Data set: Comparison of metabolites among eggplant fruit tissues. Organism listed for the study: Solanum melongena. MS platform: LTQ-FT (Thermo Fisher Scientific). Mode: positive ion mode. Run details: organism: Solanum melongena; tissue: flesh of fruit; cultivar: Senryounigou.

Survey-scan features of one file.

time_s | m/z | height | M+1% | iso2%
12 | 235.180 | 9.9e3 | - | -
40 | 235.181 | 1.1e4 | - | -
68 | 380.032 | 5.0e3 | - | -
98 | 235.180 | 6.0e3 | - | -
144 | 235.180 | 5.7e3 | - | -
162 | 235.180 | 5.8e3 | - | -
215 | 235.181 | 5.1e3 | - | -
225 | 380.032 | 4.4e3 | - | -
243 | 235.180 | 5.4e3 | - | -
268 | 235.181 | 3.8e3 | - | -
284 | 562.337 | 6.8e3 | 103 | -
293 | 197.041 | 8.2e3 | - | -
293 | 562.338 | 6.3e3 | - | -
293 | 192.061 | 5.7e3 | - | -
293 | 267.013 | 4.2e3 | - | -
295 | 265.015 | 1.2e4 | - | -
295 | 266.016 | 7.4e3 | - | -
295 | 265.011 | 3.8e3 | - | -
297 | 192.062 | 7.2e3 | - | -
297 | 192.063 | 6.1e3 | - | -
297 | 423.955 | 4.6e3 | - | -
297 | 265.018 | 4.0e3 | - | -
299 | 242.000 | 3.0e3 | - | -
299 | 265.020 | 3.0e3 | - | -
303 | 562.839 | 3.2e3 | - | -
312 | 810.918 | 7.7e3 | - | -
315 | 1101.702 | 5.4e3 | 74 | 24
315 | 610.285 | 3.3e3 | - | -
320 | 235.181 | 4.2e3 | - | -
328 | 1139.701 | 4.1e3 | - | -
330 | 1139.655 | 2.9e4 | 65 | 28
330 | 206.886 | 4.7e3 | - | -
330 | 1139.615 | 4.3e3 | 56 | 24
330 | 567.835 | 3.9e3 | - | -
333 | 290.847 | 1.6e4 | - | -
335 | 710.655 | 2.2e4 | 17 | 38
335 | 374.809 | 1.7e4 | - | -
335 | 542.731 | 1.2e4 | - | -
335 | 628.692 | 1.1e4 | - | -
335 | 626.693 | 8.9e3 | - | -
335 | 460.768 | 8.8e3 | - | -
335 | 794.617 | 8.2e3 | 68 | 108
335 | 962.539 | 7.1e3 | - | -
335 | 964.538 | 6.8e3 | - | -
335 | 878.578 | 6.2e3 | - | -
335 | 880.576 | 4.7e3 | - | -
335 | 753.636 | 4.1e3 | - | -
335 | 1140.704 | 2.9e3 | - | -
337 | 458.770 | 1.9e4 | - | -
337 | 290.848 | 1.5e4 | - | -
337 | 544.730 | 1.1e4 | - | -
337 | 206.886 | 6.5e3 | - | -
337 | 292.845 | 4.2e3 | - | -
337 | 376.807 | 3.8e3 | - | -
337 | 168.930 | 3.1e3 | - | -
353 | 147.076 | 1.8e4 | - | -
353 | 147.074 | 5.7e3 | - | -
355 | 293.146 | 7.7e4 | - | -
355 | 293.149 | 1.9e4 | - | -
355 | 147.076 | 1.3e4 | - | -
355 | 293.152 | 1.3e4 | - | -
355 | 147.077 | 1.2e4 | - | -
355 | 147.075 | 4.8e3 | - | -
355 | 1494.460 | 4.3e3 | - | -
355 | 810.418 | 4.0e3 | - | -
357 | 293.133 | 6.8e3 | - | -
366 | 258.110 | 1.8e4 | - | -
366 | 258.113 | 4.5e3 | - | -
369 | 490.177 | 5.4e3 | - | -
369 | 343.123 | 4.0e3 | - | -
371 | 162.554 | 8.6e3 | 29 | -
371 | 363.069 | 5.9e3 | - | -
373 | 325.113 | 3.0e5 | 18 | 3
373 | 649.218 | 6.0e4 | 25 | 7
373 | 325.106 | 4.8e4 | 14 | 3
373 | 325.116 | 4.0e4 | 23 | 23
373 | 487.166 | 1.8e4 | - | -
373 | 162.555 | 1.3e4 | 18 | -
373 | 342.139 | 9.0e3 | - | -
373 | 649.235 | 8.3e3 | 26 | -
373 | 162.556 | 7.6e3 | 33 | -
373 | 649.248 | 7.6e3 | - | -
373 | 162.558 | 6.1e3 | - | -
373 | 505.176 | 4.6e3 | - | -
373 | 384.150 | 3.9e3 | - | -
373 | 289.091 | 3.7e3 | - | -
373 | 687.174 | 3.6e3 | - | -
373 | 525.122 | 3.4e3 | - | -
375 | 162.555 | 1.2e4 | 22 | -
375 | 666.246 | 4.6e3 | - | -
375 | 162.552 | 4.3e3 | - | -
375 | 504.192 | 4.0e3 | - | -
375 | 667.229 | 3.8e3 | - | -
375 | 162.553 | 3.3e3 | - | -
375 | 162.551 | 3.2e3 | - | -
377 | 162.555 | 8.7e3 | 28 | -
377 | 162.557 | 4.9e3 | - | -
377 | 543.132 | 3.0e3 | - | -
381 | 811.419 | 3.3e3 | - | -
383 | 1139.654 | 7.5e3 | 61 | -
